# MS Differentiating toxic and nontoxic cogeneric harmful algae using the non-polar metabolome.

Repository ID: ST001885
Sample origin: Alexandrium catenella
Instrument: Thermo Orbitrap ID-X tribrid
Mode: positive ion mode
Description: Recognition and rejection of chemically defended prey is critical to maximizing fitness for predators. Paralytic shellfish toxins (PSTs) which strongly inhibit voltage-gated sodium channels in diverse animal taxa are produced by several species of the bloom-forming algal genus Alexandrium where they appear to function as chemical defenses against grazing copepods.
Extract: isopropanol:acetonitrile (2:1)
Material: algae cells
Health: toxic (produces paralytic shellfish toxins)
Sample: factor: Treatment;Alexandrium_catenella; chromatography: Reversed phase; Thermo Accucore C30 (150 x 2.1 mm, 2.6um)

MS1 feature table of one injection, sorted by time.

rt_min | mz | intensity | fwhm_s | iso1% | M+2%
9.11 | 973.762 | 5.9e5 | 5 | 83 | 25
9.12 | 922.786 | 1.2e6 | 3 | 66 | -
9.12 | 1020.917 | 7.0e5 | 4 | 75 | -
9.12 | 981.868 | 6.8e5 | 5 | 48 | -
9.12 | 849.774 | 6.3e5 | 2 | - | -
9.12 | 894.755 | 5.8e5 | 4 | - | -
9.12 | 1046.932 | 5.6e5 | 7 | 74 | -
9.12 | 896.770 | 4.2e5 | 3 | - | -
9.12 | 1077.903 | 4.1e5 | 6 | 64 | -
9.13 | 808.776 | 3.9e6 | 4 | 53 | 19
9.13 | 878.854 | 7.0e5 | 4 | 50 | 16
9.14 | 1222.995 | 1.5e6 | 11 | 107 | -
9.14 | 813.731 | 7.1e5 | 5 | 46 | 18
9.15 | 782.760 | 3.4e6 | 4 | 52 | 15
9.15 | 787.715 | 8.0e5 | 4 | 45 | 14
9.16 | 1030.880 | 3.6e6 | 4 | 78 | 25
9.16 | 862.822 | 3.2e6 | 4 | 55 | 19
9.16 | 1101.903 | 1.2e6 | 8 | 81 | 35
9.16 | 926.817 | 1.1e6 | 5 | 58 | 11
9.16 | 932.901 | 8.4e5 | 5 | 77 | 25
9.16 | 852.838 | 7.0e5 | 4 | 80 | 21
9.16 | 867.778 | 6.9e5 | 4 | 62 | 18
9.16 | 1181.042 | 6.2e5 | 6 | 83 | 40
9.16 | 1172.979 | 6.1e5 | 5 | 75 | -
9.16 | 946.917 | 5.9e5 | 4 | 78 | 24
9.16 | 866.854 | 4.9e5 | 4 | 68 | 23
9.16 | 1035.835 | 4.3e5 | 4 | 76 | 34
9.17 | 1096.948 | 4.2e6 | 7 | 81 | 24
9.17 | 1148.979 | 3.0e6 | 5 | 82 | 41
9.17 | 836.807 | 8.5e5 | 4 | 56 | 10
9.17 | 1174.994 | 7.3e5 | 5 | 80 | 41
9.17 | 1070.932 | 4.3e5 | 8 | 88 | -
9.17 | 1233.073 | 4.1e5 | 5 | 84 | 44
9.17 | 1009.819 | 1.9e6 | 4 | 74 | 25
9.17 | 1074.942 | 1.0e6 | 4 | 79 | 32
9.17 | 1153.934 | 1.0e6 | 6 | 84 | 35
9.17 | 1088.958 | 8.3e5 | 4 | 82 | 34
9.17 | 1225.008 | 7.8e5 | 7 | 102 | 45
9.17 | 1167.026 | 7.7e5 | 8 | 82 | 38
9.17 | 1219.057 | 5.0e5 | 6 | 96 | 33
9.20 | 1054.880 | 1.8e6 | 4 | 77 | 36
9.20 | 413.266 | 1.7e6 | 8 | 26 | -
9.20 | 301.141 | 7.5e5 | 7 | - | -
9.21 | 922.786 | 1.9e6 | 2 | 63 | 20
9.21 | 822.755 | 1.6e6 | 2 | 49 | 14
9.21 | 848.770 | 1.5e6 | 2 | 52 | -
9.21 | 894.755 | 1.0e6 | 2 | 70 | -
9.21 | 868.739 | 7.9e5 | 2 | 70 | -
9.21 | 896.770 | 7.7e5 | 3 | 62 | -
9.21 | 968.770 | 7.1e5 | 3 | 64 | -
9.21 | 794.724 | 4.7e5 | 2 | 55 | -
9.21 | 932.863 | 4.6e5 | 2 | - | -
9.21 | 940.739 | 3.9e5 | 3 | 68 | -
9.22 | 1129.926 | 3.9e5 | 5 | 20 | -
9.23 | 980.864 | 7.3e5 | 4 | - | -
9.24 | 930.849 | 1.4e6 | 4 | 52 | -
9.24 | 756.666 | 1.3e6 | 3 | 65 | 20
9.24 | 1249.011 | 5.3e5 | 10 | 80 | -
9.25 | 909.788 | 3.3e6 | 4 | 58 | 19
9.25 | 954.849 | 1.4e6 | 3 | 63 | 20
9.25 | 932.864 | 9.4e5 | 4 | 69 | -
9.26 | 988.927 | 3.1e6 | 6 | 71 | 21
9.26 | 1791.630 | 4.2e5 | 3 | 100 | 88
9.27 | 1770.572 | 7.6e5 | 5 | 128 | 92
9.27 | 1201.011 | 6.9e5 | 6 | 93 | -
9.27 | 1617.449 | 4.3e5 | 3 | 113 | 92
9.28 | 1765.616 | 4.1e6 | 4 | 117 | 76
9.28 | 1269.095 | 1.5e6 | 4 | 84 | 39
9.28 | 579.535 | 1.3e6 | 5 | 33 | -
9.28 | 577.519 | 1.1e6 | 4 | - | -
9.28 | 1251.026 | 9.2e5 | 5 | 69 | 24
9.28 | 605.550 | 8.2e5 | 4 | 51 | -
9.28 | 919.844 | 7.3e5 | 4 | 55 | -
9.29 | 934.880 | 3.6e6 | 4 | 66 | 13
9.29 | 906.849 | 3.4e6 | 7 | 48 | -
9.29 | 910.822 | 1.3e6 | 4 | 74 | 27
9.29 | 920.864 | 1.3e6 | 6 | 74 | -
9.29 | 928.833 | 6.4e5 | 6 | 62 | -
9.29 | 1022.932 | 5.6e5 | 6 | 73 | -
9.29 | 1175.998 | 5.5e5 | 10 | - | -
9.29 | 871.458 | 4.7e5 | 3 | - | -
9.29 | 173.448 | 4.0e5 | 5 | - | -
9.29 | 893.835 | 3.9e5 | 5 | - | -
9.30 | 1030.880 | 1.1e6 | 4 | - | -
9.30 | 951.760 | 1.0e6 | 5 | 63 | 21
9.30 | 1718.540 | 6.1e5 | 4 | 131 | 65
9.31 | 922.880 | 2.8e6 | 4 | 61 | 29
9.31 | 1713.585 | 2.2e6 | 4 | 124 | 85
9.31 | 1031.883 | 1.2e6 | 3 | - | -
9.31 | 1098.963 | 1.0e6 | 6 | 84 | -
9.31 | 173.449 | 7.7e5 | 4 | - | -
9.31 | 578.522 | 4.2e5 | 6 | - | -
9.32 | 1080.896 | 2.5e6 | 4 | 92 | 39
9.32 | 936.896 | 1.5e6 | 4 | 67 | 23
9.32 | 857.757 | 9.4e5 | 5 | 77 | -
9.32 | 1125.979 | 7.5e5 | 6 | - | -
9.32 | 899.746 | 7.0e5 | 7 | - | -
9.32 | 1032.911 | 5.1e5 | 4 | 88 | -
9.32 | 1160.061 | 4.0e5 | 4 | - | -
9.33 | 1074.964 | 3.9e6 | 8 | 65 | 28
9.33 | 1048.948 | 3.2e6 | 8 | 85 | -
9.33 | 1006.895 | 2.4e6 | 4 | 72 | 39
9.33 | 1053.903 | 8.5e5 | 6 | 63 | -
9.33 | 1079.919 | 8.1e5 | 7 | 82 | -
9.33 | 1174.995 | 7.1e5 | 8 | - | -
9.33 | 1145.042 | 5.8e5 | 8 | 63 | -
9.33 | 1133.042 | 5.4e5 | 7 | 65 | -
9.33 | 1120.030 | 4.8e5 | 8 | - | -
9.34 | 806.797 | 5.4e5 | 3 | - | -
9.35 | 794.681 | 1.3e6 | 3 | 69 | 19
9.36 | 1153.935 | 7.0e5 | 5 | 74 | -
9.37 | 1148.979 | 3.3e6 | 8 | 86 | -
9.37 | 1127.919 | 1.8e6 | 6 | 82 | -
9.37 | 954.849 | 1.7e6 | 8 | 75 | 19
9.37 | 301.141 | 4.6e5 | 9 | - | -
9.37 | 1219.058 | 4.3e5 | 8 | 92 | -
9.38 | 1193.042 | 1.2e6 | 8 | 81 | -
9.38 | 1020.874 | 1.0e6 | 4 | 82 | 30
9.38 | 1207.057 | 9.6e5 | 6 | 75 | -
9.38 | 1315.203 | 5.6e5 | 3 | 88 | 39
9.38 | 1329.219 | 3.9e5 | 3 | 81 | 50
9.39 | 1022.911 | 4.4e5 | 4 | 62 | -
9.40 | 1100.979 | 4.1e6 | 4 | 75 | 28
9.40 | 1155.950 | 2.5e6 | 7 | 89 | 37
9.40 | 1235.089 | 1.2e6 | 7 | 86 | 39
9.40 | 956.864 | 1.0e6 | 3 | 75 | 25
9.40 | 1105.935 | 8.6e5 | 4 | 85 | 30
9.40 | 1011.835 | 6.3e5 | 4 | 67 | 24
9.40 | 1171.058 | 5.8e5 | 4 | 105 | -
9.40 | 1185.073 | 4.9e5 | 4 | 86 | -
9.40 | 1221.073 | 1.6e6 | 7 | 85 | 39
9.40 | 1119.026 | 5.3e5 | 9 | - | -
9.40 | 1090.974 | 5.1e5 | 3 | 81 | 42
9.40 | 1077.962 | 4.4e5 | 4 | 38 | -
9.41 | 1203.026 | 2.1e6 | 5 | 88 | 36
9.41 | 1181.966 | 1.1e6 | 6 | 75 | 42
9.41 | 1209.073 | 7.7e5 | 4 | 86 | 32
9.41 | 1247.089 | 6.8e5 | 6 | 87 | 40
9.41 | 1180.021 | 6.4e5 | 4 | - | -
9.41 | 892.833 | 5.2e5 | 3 | - | -
9.42 | 985.820 | 1.5e6 | 4 | 72 | 23
9.42 | 1050.943 | 1.4e6 | 4 | 88 | 31
9.42 | 1129.934 | 1.0e6 | 5 | 99 | 37
9.42 | 841.762 | 9.7e5 | 3 | 60 | 19
9.42 | 1195.057 | 9.3e5 | 4 | 72 | 28
9.42 | 895.809 | 5.9e5 | 3 | 53 | -
9.42 | 1261.105 | 5.8e5 | 6 | 92 | -
9.42 | 916.870 | 5.4e5 | 3 | 66 | -
9.42 | 1014.943 | 4.0e5 | 3 | 65 | -
9.43 | 906.885 | 1.4e6 | 3 | 59 | 19
9.43 | 1064.958 | 1.2e6 | 4 | 83 | 32
9.43 | 920.901 | 1.2e6 | 3 | 51 | 20
9.43 | 960.932 | 9.1e5 | 4 | 76 | 24
9.43 | 1000.927 | 4.2e5 | 4 | 80 | -
9.44 | 1058.911 | 1.1e6 | 4 | 76 | 31
9.44 | 864.838 | 1.1e6 | 3 | 61 | 25
9.44 | 1303.058 | 9.4e5 | 4 | 93 | 44
9.44 | 880.870 | 8.4e5 | 3 | 81 | 22
9.44 | 894.885 | 7.9e5 | 3 | 67 | 22
9.44 | 974.948 | 7.0e5 | 3 | 84 | 33
9.44 | 815.747 | 6.4e5 | 3 | 55 | -
9.44 | 1329.073 | 4.1e5 | 4 | 92 | 62
9.44 | 537.524 | 3.8e5 | 3 | 28 | -
9.45 | 850.786 | 7.5e5 | 6 | - | -
9.46 | 876.802 | 1.1e6 | 3 | - | -
9.46 | 922.786 | 8.1e5 | 3 | 45 | -
9.46 | 822.755 | 6.1e5 | 6 | - | -
9.46 | 894.755 | 5.3e5 | 2 | 55 | -
9.47 | 1154.013 | 6.9e5 | 4 | - | -
9.48 | 1081.935 | 2.3e6 | 4 | 74 | 26
9.48 | 1147.058 | 2.2e6 | 4 | 84 | 30
9.48 | 1161.073 | 1.6e6 | 4 | 76 | 34
9.48 | 1016.958 | 1.6e6 | 4 | 75 | 28
9.48 | 1126.995 | 1.3e6 | 3 | 66 | 25
9.48 | 937.820 | 1.0e6 | 4 | 55 | 27
9.48 | 1121.042 | 3.9e5 | 3 | 74 | 55
9.49 | 1050.964 | 2.2e6 | 4 | 77 | 28
9.49 | 1002.942 | 2.0e6 | 4 | 84 | 26
9.49 | 956.864 | 1.2e6 | 4 | 74 | -
9.49 | 935.874 | 8.8e5 | 4 | - | -
9.50 | 1795.663 | 2.8e6 | 3 | 129 | 91
9.50 | 1173.073 | 1.9e6 | 3 | 59 | 30
9.50 | 1107.950 | 1.5e6 | 4 | 94 | 29
9.50 | 1187.089 | 9.3e5 | 4 | 104 | 40
9.50 | 1821.679 | 7.3e5 | 2 | 127 | 88
9.50 | 948.896 | 7.1e5 | 4 | 58 | -
9.50 | 1800.619 | 5.7e5 | 3 | 103 | 100
9.50 | 577.519 | 3.8e5 | 7 | 39 | -
9.51 | 962.911 | 9.4e5 | 4 | 81 | -
9.51 | 964.927 | 8.7e5 | 3 | 64 | 23
9.51 | 939.857 | 4.7e5 | 3 | - | -
9.51 | 1034.927 | 4.6e5 | 3 | 87 | 34
9.51 | 1297.126 | 4.6e5 | 3 | 69 | 29
9.51 | 173.449 | 4.5e5 | 4 | - | -
9.51 | 832.812 | 4.4e5 | 4 | 56 | -
9.51 | 1562.405 | 4.2e5 | 4 | 95 | -
9.51 | 1229.042 | 1.3e6 | 4 | 81 | -
9.51 | 950.911 | 1.1e6 | 4 | 79 | 20
9.51 | 806.796 | 9.3e5 | 4 | 48 | 16
9.51 | 1557.449 | 8.4e5 | 3 | 96 | 60
9.51 | 938.854 | 4.4e5 | 4 | - | -
9.51 | 607.566 | 4.1e5 | 4 | 37 | -
9.52 | 1302.209 | 4.6e5 | 3 | 125 | 50
9.53 | 371.316 | 2.3e6 | 20 | 21 | -
9.53 | 1969.835 | 1.9e6 | 3 | 168 | -
9.53 | 982.880 | 1.4e6 | 6 | 72 | -
9.53 | 338.342 | 1.0e6 | 94 | 26 | -
9.53 | 1957.835 | 6.8e5 | 3 | 152 | -
9.53 | 1155.026 | 5.7e5 | 3 | 94 | 38
9.53 | 1324.190 | 5.0e5 | 3 | 111 | 65
9.53 | 1359.266 | 4.3e5 | 3 | 131 | 45
9.54 | 369.352 | 3.3e6 | 4 | 28 | 5
9.54 | 1129.011 | 2.7e6 | 4 | 74 | -
9.54 | 668.634 | 2.6e6 | 3 | 43 | 13
9.54 | 1307.235 | 1.6e6 | 4 | 85 | 55
9.54 | 279.159 | 1.6e6 | 140 | 18 | -
9.54 | 1183.982 | 1.4e6 | 3 | 83 | 35
9.54 | 1333.250 | 1.1e6 | 5 | 99 | 64
9.54 | 1263.120 | 7.9e5 | 4 | 79 | 37
9.54 | 1275.120 | 5.3e5 | 4 | 79 | 41
9.54 | 1199.089 | 4.1e5 | 4 | 70 | -
9.55 | 1943.819 | 1.3e6 | 2 | 133 | -
9.55 | 1249.104 | 1.1e6 | 3 | 93 | 39
9.55 | 836.728 | 7.9e5 | 3 | 56 | 16
9.55 | 1281.219 | 6.0e5 | 4 | 90 | 56
9.55 | 1209.997 | 5.2e5 | 4 | 98 | 45
9.55 | 1931.820 | 5.1e5 | 3 | 169 | -
9.55 | 1949.778 | 4.3e5 | 2 | 52 | 50
9.55 | 361.222 | 4.2e5 | 15 | 28 | -
9.56 | 1347.266 | 1.6e6 | 3 | 110 | 63
9.56 | 1917.803 | 6.6e5 | 3 | 157 | -
9.56 | 1973.853 | 5.1e5 | 4 | 54 | -
9.56 | 1997.866 | 3.8e5 | 3 | 93 | 89
9.57 | 1267.203 | 9.0e5 | 3 | 113 | 41
9.58 | 958.880 | 4.2e6 | 4 | 75 | 20
9.58 | 1078.974 | 2.1e6 | 3 | 72 | 35
9.58 | 984.896 | 1.2e6 | 3 | 68 | -
9.58 | 1119.005 | 9.2e5 | 3 | 89 | 31
9.58 | 1104.990 | 9.0e5 | 2 | - | -
9.58 | 1323.253 | 7.4e5 | 6 | - | -
9.58 | 1039.867 | 6.4e5 | 3 | 97 | 43
9.58 | 1231.054 | 5.6e5 | 8 | 99 | 35
9.58 | 1028.958 | 4.3e5 | 3 | 58 | 30
9.59 | 1092.990 | 1.7e6 | 3 | 81 | 32
9.59 | 1013.851 | 1.3e6 | 3 | 75 | 29
9.59 | 878.818 | 3.9e5 | 8 | - | -
9.60 | 1060.927 | 6.0e5 | 3 | 60 | 31
9.61 | 838.823 | 1.7e6 | 3 | 48 | 12
9.62 | 1109.966 | 4.5e6 | 4 | 72 | 30
9.62 | 1189.104 | 3.6e6 | 4 | 82 | 37
9.62 | 1078.995 | 2.6e6 | 4 | 79 | 31
9.62 | 1083.950 | 4.3e5 | 3 | 90 | 26
9.63 | 1157.042 | 8.9e5 | 4 | 85 | 31
9.63 | 986.911 | 7.4e5 | 8 | 80 | 22
9.63 | 1149.073 | 5.8e5 | 3 | 66 | 29
9.63 | 1163.089 | 4.7e5 | 3 | 68 | 29
9.63 | 1135.981 | 1.3e6 | 4 | 85 | 30
9.63 | 1201.104 | 1.3e6 | 4 | 75 | -
9.63 | 1030.974 | 1.1e6 | 4 | 73 | 24
9.63 | 1215.120 | 1.0e6 | 4 | 93 | 40
9.63 | 1044.989 | 6.9e5 | 8 | 90 | 33
9.63 | 464.373 | 6.4e5 | 144 | - | -
9.63 | 965.851 | 5.7e5 | 4 | 61 | 37
9.64 | 1257.073 | 1.2e6 | 4 | 99 | 50
9.64 | 848.770 | 6.2e5 | 3 | 46 | -
9.64 | 448.327 | 5.6e5 | 142 | - | -
9.64 | 1411.152 | 4.5e5 | 3 | 115 | 65
9.66 | 1018.974 | 4.2e6 | 4 | 72 | 26
9.66 | 939.835 | 3.1e6 | 4 | 64 | 23
9.67 | 978.942 | 6.9e5 | 3 | 55 | 25
9.67 | 992.958 | 5.7e5 | 4 | 72 | 28
9.68 | 1241.021 | 1.1e6 | 3 | 99 | 46
9.69 | 1260.092 | 4.0e5 | 3 | 53 | -
9.71 | 1408.284 | 4.4e5 | 3 | 96 | 51
9.71 | 1386.302 | 3.9e5 | 3 | 103 | 45
9.72 | 1403.328 | 3.6e6 | 3 | 103 | 59
9.72 | 472.436 | 4.3e5 | 142 | - | -
9.73 | 1159.058 | 1.9e6 | 4 | 77 | 28
9.73 | 1377.313 | 1.8e6 | 3 | 104 | 51
9.73 | 1036.927 | 1.2e6 | 3 | 71 | 35
9.73 | 458.420 | 9.1e5 | 144 | - | -
9.73 | 480.396 | 4.9e5 | 144 | - | -
9.74 | 1137.997 | 2.9e6 | 4 | 82 | 34
9.74 | 1203.120 | 2.8e6 | 4 | 82 | 38
9.74 | 1217.136 | 2.3e6 | 4 | 81 | 37
9.74 | 1360.286 | 3.8e5 | 3 | 85 | 44
9.74 | 1107.026 | 8.8e5 | 4 | 80 | 31
9.74 | 1088.958 | 8.7e5 | 3 | 60 | 24
9.74 | 1351.297 | 5.1e5 | 4 | 108 | 47
9.74 | 1334.271 | 4.1e5 | 3 | 90 | 37
9.75 | 850.786 | 6.1e5 | 3 | 84 | 27
9.76 | 922.786 | 1.3e6 | 2 | 65 | 15
9.76 | 848.771 | 1.2e6 | 2 | 50 | -
9.76 | 822.755 | 1.2e6 | 2 | 60 | 13
9.76 | 876.802 | 1.1e6 | 3 | 69 | 19
9.76 | 894.755 | 7.1e5 | 2 | 82 | -
9.76 | 868.739 | 6.8e5 | 2 | 56 | 12
9.76 | 968.771 | 5.1e5 | 2 | 84 | -
9.76 | 897.774 | 3.9e5 | 2 | - | -
9.79 | 988.927 | 4.4e6 | 4 | 65 | 20
9.79 | 1059.005 | 5.3e5 | 3 | 64 | 27
9.80 | 1032.989 | 4.4e6 | 4 | 70 | 27
9.80 | 1047.005 | 3.2e6 | 4 | 82 | 28
9.81 | 967.866 | 2.7e6 | 4 | 60 | 25
9.81 | 936.896 | 1.6e6 | 4 | 64 | 22
9.95 | 990.942 | 6.7e5 | 4 | 86 | 27
10.00 | 922.786 | 2.2e6 | 2 | 65 | 15
10.00 | 876.802 | 1.8e6 | 2 | 58 | 26
10.00 | 848.770 | 1.6e6 | 2 | 60 | -
10.00 | 822.755 | 1.6e6 | 2 | 48 | 13
10.00 | 894.755 | 1.4e6 | 2 | 63 | -
10.00 | 850.786 | 1.4e6 | 2 | 51 | 21
10.00 | 868.739 | 9.3e5 | 2 | 72 | 19
10.00 | 968.770 | 9.2e5 | 2 | 69 | -
10.00 | 896.770 | 8.9e5 | 2 | 69 | -
10.00 | 940.739 | 5.4e5 | 3 | 65 | -
10.00 | 794.724 | 5.3e5 | 2 | 55 | 27
10.00 | 886.692 | 4.9e5 | 3 | 63 | -
10.00 | 948.802 | 4.2e5 | 2 | 72 | -
10.00 | 846.755 | 4.0e5 | 2 | 45 | -
10.00 | 914.723 | 4.0e5 | 4 | - | -
10.14 | 922.786 | 5.6e5 | 4 | 65 | 19
10.14 | 850.786 | 3.9e5 | 9 | - | -
10.18 | 1301.166 | 9.3e5 | 4 | 106 | 51
10.35 | 493.408 | 1.7e6 | 143 | - | -
10.37 | 876.801 | 5.0e5 | 3 | - | -
10.37 | 922.786 | 4.6e5 | 2 | 74 | -
10.49 | 894.755 | 4.4e5 | 2 | 61 | -
10.78 | 876.802 | 9.0e5 | 2 | 55 | 12
10.78 | 848.770 | 6.3e5 | 2 | 64 | -
10.78 | 922.786 | 6.2e5 | 2 | 86 | 19
10.78 | 850.786 | 5.7e5 | 2 | 62 | -
10.78 | 822.755 | 5.4e5 | 2 | 67 | -
10.78 | 894.755 | 4.0e5 | 2 | 63 | -
10.91 | 473.431 | 3.8e5 | 133 | - | -
11.20 | 301.141 | 1.4e6 | 108 | - | -
11.38 | 413.266 | 3.4e6 | 105 | 27 | -
11.72 | 393.297 | 6.3e5 | 95 | - | -
11.74 | 868.739 | 3.5e6 | 3 | 65 | 18
11.74 | 772.573 | 3.4e6 | 3 | 58 | 12
11.74 | 896.770 | 3.3e6 | 4 | 68 | 19
11.74 | 968.770 | 3.2e6 | 4 | 72 | 17
11.74 | 786.588 | 2.8e6 | 4 | 48 | 12
11.74 | 886.692 | 2.0e6 | 4 | 64 | -
11.74 | 794.724 | 2.0e6 | 4 | 54 | 23
11.74 | 940.739 | 1.9e6 | 4 | 59 | -
11.74 | 948.802 | 1.8e6 | 4 | 69 | 28
11.74 | 846.755 | 1.5e6 | 4 | 52 | -
11.74 | 918.755 | 1.3e6 | 4 | 64 | -
11.74 | 872.771 | 1.2e6 | 4 | 62 | -
11.74 | 874.786 | 1.2e6 | 4 | 19 | -
11.74 | 750.559 | 1.2e6 | 4 | 61 | 15
11.74 | 994.786 | 1.1e6 | 4 | 61 | 13
11.74 | 914.724 | 1.1e6 | 4 | 58 | 27
11.74 | 844.739 | 1.1e6 | 4 | 56 | -
11.74 | 818.724 | 1.0e6 | 4 | 49 | 22
11.74 | 932.676 | 1.0e6 | 4 | 66 | -
11.74 | 860.677 | 1.0e6 | 4 | 57 | -
11.74 | 840.708 | 9.9e5 | 4 | 73 | -
11.74 | 912.729 | 9.8e5 | 4 | 58 | -
11.74 | 700.627 | 9.4e5 | 4 | 45 | -
11.74 | 892.833 | 9.4e5 | 3 | 71 | 19
11.74 | 918.849 | 9.2e5 | 4 | 63 | -
11.74 | 927.742 | 9.2e5 | 4 | 75 | 16
11.74 | 946.880 | 8.8e5 | 4 | 61 | 17
11.74 | 881.757 | 8.6e5 | 4 | 67 | 16
11.74 | 890.724 | 8.5e5 | 5 | 71 | 27
11.74 | 906.849 | 8.5e5 | 4 | 64 | 21
11.74 | 992.864 | 7.7e5 | 3 | 53 | 28
11.74 | 976.599 | 7.1e5 | 4 | - | -
11.74 | 842.723 | 7.0e5 | 3 | - | -
11.74 | 948.568 | 6.7e5 | 4 | 51 | -
11.74 | 926.745 | 6.2e5 | 4 | - | -
11.74 | 920.864 | 6.2e5 | 4 | 70 | -
11.74 | 902.817 | 6.1e5 | 3 | 25 | -
11.74 | 855.742 | 6.0e5 | 3 | 66 | -
11.74 | 932.864 | 5.9e5 | 4 | 58 | -
11.74 | 832.645 | 5.7e5 | 3 | 59 | -
11.74 | 904.833 | 5.6e5 | 4 | 59 | -
11.74 | 1002.849 | 4.9e5 | 3 | 61 | -
11.74 | 960.895 | 4.7e5 | 4 | 80 | -
11.74 | 938.817 | 4.7e5 | 3 | 57 | -
11.74 | 784.524 | 4.7e5 | 4 | - | -
11.74 | 821.743 | 4.5e5 | 4 | - | -
11.74 | 978.849 | 4.4e5 | 3 | 77 | -
11.74 | 917.743 | 4.4e5 | 5 | - | -
11.74 | 965.836 | 4.3e5 | 4 | 67 | -
11.74 | 964.833 | 4.2e5 | 3 | - | -
11.74 | 952.833 | 4.1e5 | 5 | 71 | -
11.74 | 768.708 | 4.1e5 | 3 | 33 | 71
11.74 | 680.481 | 4.0e5 | 3 | 41 | -
11.75 | 886.620 | 1.2e6 | 4 | 47 | 17
11.75 | 827.710 | 8.2e5 | 4 | 59 | -
11.75 | 853.726 | 7.4e5 | 4 | 59 | -
11.75 | 1042.801 | 6.4e5 | 7 | - | -
11.75 | 899.710 | 6.1e5 | 4 | 73 | -
11.75 | 873.695 | 4.9e5 | 4 | 65 | -
11.75 | 866.724 | 3.9e5 | 3 | 72 | -
11.75 | 872.604 | 1.4e6 | 4 | 68 | -
11.75 | 658.541 | 8.9e5 | 3 | 44 | -
